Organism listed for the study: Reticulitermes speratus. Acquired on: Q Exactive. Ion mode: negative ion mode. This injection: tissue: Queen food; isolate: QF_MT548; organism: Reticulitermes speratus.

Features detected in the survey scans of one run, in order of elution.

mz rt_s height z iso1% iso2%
591.764 2267 2.5e4 - - -
229.938 2267 2.3e4 - - -
341.882 2267 1.9e4 - - -
325.908 2267 1.9e4 - - -
273.894 2267 1.8e4 - - -
382.002 2267 1.7e4 - - -
484.837 2267 1.5e4 - - -
613.767 2267 1.4e4 - - -
231.007 2267 1.3e4 - - -
388.879 2267 1.3e4 - - -
435.897 2267 1.3e4 - - -
362.850 2267 1.1e4 - - -
275.881 2267 1.1e4 - - -
493.834 2267 9.0e3 - - -
229.073 2267 8.6e3 - - -
609.562 2269 3.9e4 - - -
378.917 2269 2.6e4 1 23 22
602.783 2272 2.4e4 - - -
578.792 2272 1.7e4 - - -
564.817 2272 1.3e4 - - -
904.684 2272 1.1e4 - - -
409.148 2272 9.8e3 - - -
658.743 2272 9.0e3 - - -
701.736 2272 8.7e3 - - -
888.711 2272 8.4e3 - - -
698.793 2274 9.4e3 - - -
455.865 2281 4.8e4 - - -
310.929 2284 2.2e4 - - -
354.854 2284 1.3e4 - - -
390.873 2289 2.3e4 - - -
352.856 2291 7.5e4 - - -
553.746 2291 4.2e4 - - -
509.802 2291 3.1e4 - - -
348.862 2291 2.2e4 - - -
669.788 2295 1.1e4 - - -
529.804 2297 3.2e4 - - -
607.816 2297 1.3e4 - - -
618.757 2299 1.3e4 - - -
352.856 2302 4.6e4 - - -
563.132 2302 1.0e4 - - -
592.752 2302 8.1e3 - - -
467.450 2306 1.7e4 - - -
453.834 2306 9.8e3 - - -
550.769 2311 8.5e3 - - -
560.804 2313 9.0e3 - - -
370.817 2314 9.0e3 - - -
446.905 2314 8.5e3 - - -
576.778 2319 8.3e3 - - -
509.801 2321 6.5e4 - - -
471.839 2321 6.3e4 1 14 -
529.806 2321 6.2e4 - - -
512.798 2321 6.2e4 - - -
436.818 2321 3.8e4 - - -
348.861 2321 3.4e4 - - -
390.872 2321 3.2e4 - - -
420.843 2321 3.1e4 - - -
432.823 2321 2.4e4 - - -
416.849 2321 2.3e4 - - -
366.907 2321 2.1e4 - - -
307.858 2321 2.0e4 - - -
270.892 2321 1.9e4 - - -
586.746 2321 1.8e4 - - -
384.057 2321 1.7e4 - - -
570.772 2321 1.7e4 - - -
401.929 2321 1.1e4 - - -
593.765 2321 1.0e4 - - -
441.819 2321 9.8e3 - - -
660.742 2321 9.0e3 - - -
325.908 2321 8.8e3 - - -
404.854 2321 8.4e3 - - -
551.785 2321 8.2e3 - - -
409.870 2323 1.6e4 - - -
639.764 2323 1.2e4 - - -
524.764 2323 9.3e3 - - -
635.770 2323 9.0e3 - - -
472.855 2323 8.6e3 - - -
324.936 2329 8.9e3 - - -
451.849 2333 9.5e3 - - -
498.789 2339 7.1e4 - - -
553.746 2339 5.6e4 - - -
436.818 2339 3.7e4 - - -
366.908 2339 3.3e4 - - -
420.843 2339 3.3e4 - - -
348.862 2339 3.1e4 - - -
568.775 2339 2.8e4 - - -
509.803 2339 2.5e4 - - -
416.849 2339 2.5e4 - - -
390.872 2339 2.4e4 - - -
432.823 2339 2.3e4 - - -
523.853 2339 1.8e4 - - -
439.891 2339 1.6e4 - - -
520.780 2339 1.5e4 - - -
525.810 2339 1.5e4 - - -
726.732 2339 8.5e3 - - -
633.749 2339 8.1e3 - - -
466.806 2342 1.2e4 - - -
475.990 2342 1.0e4 - - -
449.837 2342 8.8e3 - - -
769.724 2342 8.5e3 - - -
836.697 2348 1.1e4 - - -
461.810 2348 9.3e3 - - -
469.784 2350 7.5e4 - - -
557.837 2350 5.5e4 - - -
553.746 2350 2.3e4 - - -
529.805 2350 1.5e4 - - -
242.939 2350 1.2e4 - - -
754.733 2350 1.0e4 - - -
642.769 2357 1.2e4 - - -
440.803 2357 9.5e3 - - -
686.745 2359 1.2e4 - - -
392.925 2359 9.0e3 - - -
369.872 2359 8.3e3 - - -
752.734 2361 2.1e4 - - -
738.759 2361 1.1e4 - - -
584.810 2362 7.1e4 - - -
518.820 2362 3.5e4 - - -
552.862 2362 3.0e4 - - -
623.790 2362 1.6e4 - - -
804.749 2362 1.2e4 - - -
417.889 2362 1.0e4 - - -
501.850 2362 9.6e3 - - -
286.866 2364 2.4e4 - - -
474.845 2364 1.2e4 - - -
404.866 2364 1.1e4 - - -
308.962 2364 9.7e3 - - -
521.217 2364 8.6e3 - - -
768.709 2371 1.0e4 - - -
420.843 2373 3.9e4 - - -
436.818 2373 3.3e4 - - -
416.849 2373 2.5e4 - - -
432.823 2373 2.5e4 - - -
390.873 2373 2.2e4 - - -
590.755 2375 1.4e4 - - -
424.829 2375 1.1e4 - - -
684.746 2377 2.7e4 - - -
601.802 2377 2.0e4 - - -
574.780 2377 1.7e4 - - -
670.771 2377 1.5e4 - - -
302.840 2377 1.3e4 - - -
508.790 2377 1.3e4 - - -
522.766 2377 1.2e4 - - -
614.830 2377 1.1e4 - - -
700.721 2377 1.1e4 - - -
770.708 2377 1.1e4 - - -
691.778 2377 1.0e4 - - -
888.711 2377 9.7e3 - - -
543.804 2377 9.4e3 - - -
742.707 2377 9.0e3 - - -
551.785 2377 8.9e3 - - -
492.817 2379 1.3e4 - - -
572.793 2383 1.5e4 - - -
533.778 2385 9.2e4 - - -
537.772 2385 9.2e4 - - -
463.771 2385 8.8e4 - - -
607.779 2385 8.8e4 1 25 24
390.873 2385 8.7e4 1 20 -
525.811 2385 8.2e4 - - -
504.782 2385 8.0e4 1 23 -
549.752 2385 7.6e4 - - -
399.857 2385 7.4e4 1 14 19
652.740 2385 7.4e4 - - -
348.861 2385 6.9e4 - - -
515.790 2385 6.9e4 - - -
514.840 2385 6.6e4 - - -
621.734 2385 6.2e4 - - -
366.907 2385 5.7e4 - - -
395.783 2385 5.4e4 - - -
362.878 2385 5.2e4 1 24 -
367.909 2385 5.2e4 - - -
436.818 2385 5.1e4 - - -
660.714 2385 5.1e4 - - -
668.712 2385 5.1e4 - - -
420.843 2385 5.0e4 - - -
543.786 2385 4.9e4 - - -
551.847 2385 4.8e4 - - -
536.797 2385 4.5e4 - - -
504.764 2385 4.5e4 - - -
441.789 2385 4.4e4 - - -
617.740 2385 4.0e4 - - -
571.890 2385 4.0e4 - - -
691.741 2385 3.9e4 - - -
463.794 2385 3.9e4 - - -
654.734 2385 3.7e4 - - -
551.751 2385 3.6e4 - - -
350.860 2385 3.6e4 - - -
517.777 2385 3.5e4 - - -
636.764 2385 3.4e4 - - -
527.811 2385 3.4e4 - - -
416.849 2385 3.2e4 - - -
663.746 2385 3.2e4 1 33 -
451.871 2385 3.1e4 - - -
467.845 2385 3.1e4 - - -
564.781 2385 3.0e4 1 29 88
579.784 2385 3.0e4 - - -
504.805 2385 2.9e4 - - -
580.755 2385 2.7e4 - - -
232.932 2385 2.7e4 - - -
505.805 2385 2.6e4 - - -
525.847 2385 2.5e4 - - -
670.708 2385 2.4e4 - - -
633.714 2385 2.4e4 - - -
675.767 2385 2.4e4 - - -
535.832 2385 2.3e4 - - -
601.766 2385 2.3e4 - - -
637.805 2385 2.2e4 - - -
520.779 2385 2.2e4 - - -
613.766 2385 2.1e4 - - -
484.838 2385 2.1e4 - - -
547.757 2385 2.0e4 - - -
455.805 2385 2.0e4 - - -
409.870 2385 1.9e4 - - -
638.759 2385 1.8e4 - - -
328.906 2385 1.8e4 - - -
281.951 2385 1.8e4 - - -
359.976 2385 1.7e4 - - -
229.938 2385 1.6e4 - - -
494.775 2385 1.6e4 - - -
567.895 2385 1.6e4 - - -
582.828 2385 1.6e4 - - -
648.743 2385 1.5e4 - - -
617.716 2385 1.5e4 - - -
273.894 2385 1.5e4 - - -
490.758 2385 1.5e4 - - -
412.855 2385 1.5e4 - - -
414.863 2385 1.4e4 - - -
306.861 2385 1.4e4 - - -
325.908 2385 1.4e4 - - -
428.828 2385 1.4e4 - - -
588.768 2385 1.3e4 - - -
685.702 2385 1.3e4 - - -
619.738 2385 1.3e4 - - -
554.797 2385 1.2e4 - - -
450.869 2385 1.1e4 - - -
506.761 2385 1.0e4 - - -
262.913 2385 9.4e3 - - -
317.893 2385 9.1e3 - - -
483.800 2385 8.8e3 - - -
707.716 2387 3.6e4 - - -
257.920 2387 3.6e4 - - -
603.784 2387 3.4e4 1 38 63
679.720 2387 3.4e4 - - -
425.845 2387 2.7e4 - - -
621.759 2387 2.4e4 - - -
625.753 2387 2.1e4 - - -
430.838 2387 1.9e4 - - -
341.882 2387 1.8e4 - - -
593.764 2387 1.7e4 - - -
531.782 2387 1.7e4 - - -
236.930 2387 1.6e4 - - -
804.686 2387 1.5e4 - - -
543.767 2387 1.4e4 - - -
685.728 2387 1.4e4 - - -
664.717 2387 1.3e4 - - -
620.759 2387 1.2e4 - - -
521.817 2387 1.2e4 - - -
330.901 2387 1.0e4 - - -
556.818 2387 1.0e4 - - -
648.779 2387 1.0e4 - - -
446.812 2387 9.8e3 - - -
356.832 2387 9.3e3 - - -
661.753 2387 8.9e3 - - -
242.940 2390 1.4e4 - - -
791.677 2394 1.1e4 - - -
453.870 2394 8.3e3 - - -
432.823 2396 3.0e4 - - -
659.751 2396 1.2e4 - - -
377.848 2396 8.6e3 - - -
500.809 2396 8.4e3 - - -
525.811 2398 9.1e4 1 30 -
529.806 2398 9.0e4 - - -
467.788 2398 9.0e4 - - -
660.713 2398 7.4e4 - - -
582.751 2398 6.4e4 - - -
504.782 2398 6.4e4 - - -
514.840 2398 5.7e4 - - -
515.791 2398 4.7e4 - - -
479.745 2398 4.6e4 - - -
483.837 2398 4.5e4 - - -
494.796 2398 4.2e4 - - -
463.795 2398 4.0e4 - - -
395.783 2398 4.0e4 - - -
441.789 2398 4.0e4 - - -
505.806 2398 3.7e4 - - -
543.785 2398 3.3e4 - - -
551.750 2398 3.1e4 - - -
512.839 2398 3.0e4 - - -
555.802 2398 3.0e4 - - -
613.722 2398 2.8e4 - - -
525.847 2398 2.6e4 - - -
534.778 2398 2.1e4 - - -
493.795 2398 2.0e4 - - -
571.775 2398 1.8e4 - - -
575.789 2398 1.8e4 - - -
775.703 2398 1.7e4 - - -
357.856 2398 1.7e4 - - -
666.714 2398 1.6e4 - - -
225.961 2398 1.4e4 - - -
309.858 2398 1.4e4 - - -
351.870 2398 1.4e4 - - -
437.860 2398 1.1e4 - - -
313.970 2398 1.1e4 - - -
221.947 2398 1.0e4 - - -
549.812 2398 1.0e4 - - -
754.733 2409 9.1e3 - - -
653.813 2409 8.2e3 - - -
738.760 2410 9.7e3 - - -
362.943 2410 9.5e3 - - -
408.854 2410 8.1e3 - - -
498.790 2413 3.9e4 - - -
584.750 2413 2.7e4 - - -
560.804 2418 8.9e3 - - -
501.850 2418 8.6e3 - - -
508.790 2420 1.1e4 - - -
646.780 2422 1.1e4 - - -
530.868 2422 1.1e4 - - -
660.740 2422 9.1e3 - - -
524.765 2422 8.5e3 - - -
888.710 2422 8.3e3 - - -
753.749 2422 8.3e3 - - -
509.800 2432 9.4e4 1 18 -
652.739 2432 9.4e4 - - -
623.753 2432 9.0e4 - - -
533.778 2432 8.1e4 - - -
537.796 2432 7.6e4 - - -
436.817 2432 7.5e4 - - -
586.746 2432 7.5e4 - - -
549.752 2432 7.2e4 - - -
420.843 2432 6.6e4 - - -
348.861 2432 6.5e4 - - -
366.908 2432 6.1e4 - - -
570.771 2432 5.8e4 - - -
390.873 2432 5.0e4 - - -
566.777 2432 4.0e4 - - -
432.823 2432 3.4e4 - - -
504.805 2432 3.1e4 - - -
536.797 2432 2.8e4 - - -
416.849 2432 2.7e4 - - -
504.764 2432 2.6e4 - - -
596.762 2432 2.3e4 - - -
520.779 2432 2.3e4 - - -
638.759 2432 2.1e4 - - -
601.765 2432 1.8e4 - - -
605.784 2432 1.8e4 - - -
609.774 2432 1.6e4 - - -
656.756 2432 1.0e4 - - -
377.848 2432 9.3e3 - - -
371.006 2432 9.0e3 - - -
376.893 2432 8.7e3 - - -
358.924 2432 8.2e3 - - -
409.870 2434 1.9e4 - - -
551.807 2434 1.1e4 - - -
556.818 2434 9.3e3 - - -
371.903 2437 3.9e4 - - -
257.920 2437 2.5e4 - - -
430.838 2437 1.7e4 - - -
357.856 2437 1.6e4 - - -
241.947 2437 1.3e4 - - -
431.999 2437 1.2e4 - - -
575.790 2437 8.3e3 - - -
333.927 2450 8.3e3 - - -
467.823 2451 8.4e3 - - -
637.709 2454 1.6e4 - - -
660.714 2454 1.4e4 - - -
710.757 2454 9.7e3 - - -
465.790 2456 9.2e4 1 20 47
584.750 2456 8.8e4 - - -
507.800 2456 8.5e4 1 22 77
535.796 2456 7.0e4 - - -
568.776 2456 6.1e4 - - -
623.753 2456 5.8e4 - - -
553.746 2456 5.7e4 - - -
595.758 2456 5.7e4 - - -
537.796 2456 5.0e4 - - -
529.806 2456 4.7e4 - - -
549.752 2456 4.3e4 - - -
652.739 2456 4.3e4 - - -
607.779 2456 4.0e4 - - -
348.861 2456 3.9e4 - - -
463.771 2456 3.9e4 - - -
582.751 2456 3.6e4 - - -
504.782 2456 3.5e4 - - -
586.746 2456 3.4e4 - - -
479.745 2456 3.3e4 - - -
570.771 2456 3.3e4 - - -
621.734 2456 3.2e4 - - -
537.772 2456 3.0e4 - - -
566.777 2456 3.0e4 - - -
366.907 2456 2.5e4 - - -
668.712 2456 2.5e4 - - -
663.746 2456 2.2e4 - - -
691.741 2456 2.2e4 - - -
636.764 2456 2.1e4 - - -
328.906 2456 2.1e4 - - -
656.720 2456 2.1e4 - - -
395.783 2456 1.7e4 - - -
633.714 2456 1.7e4 - - -
531.759 2456 1.5e4 - - -
601.766 2456 1.5e4 - - -
505.806 2456 1.3e4 - - -
580.755 2456 1.3e4 - - -
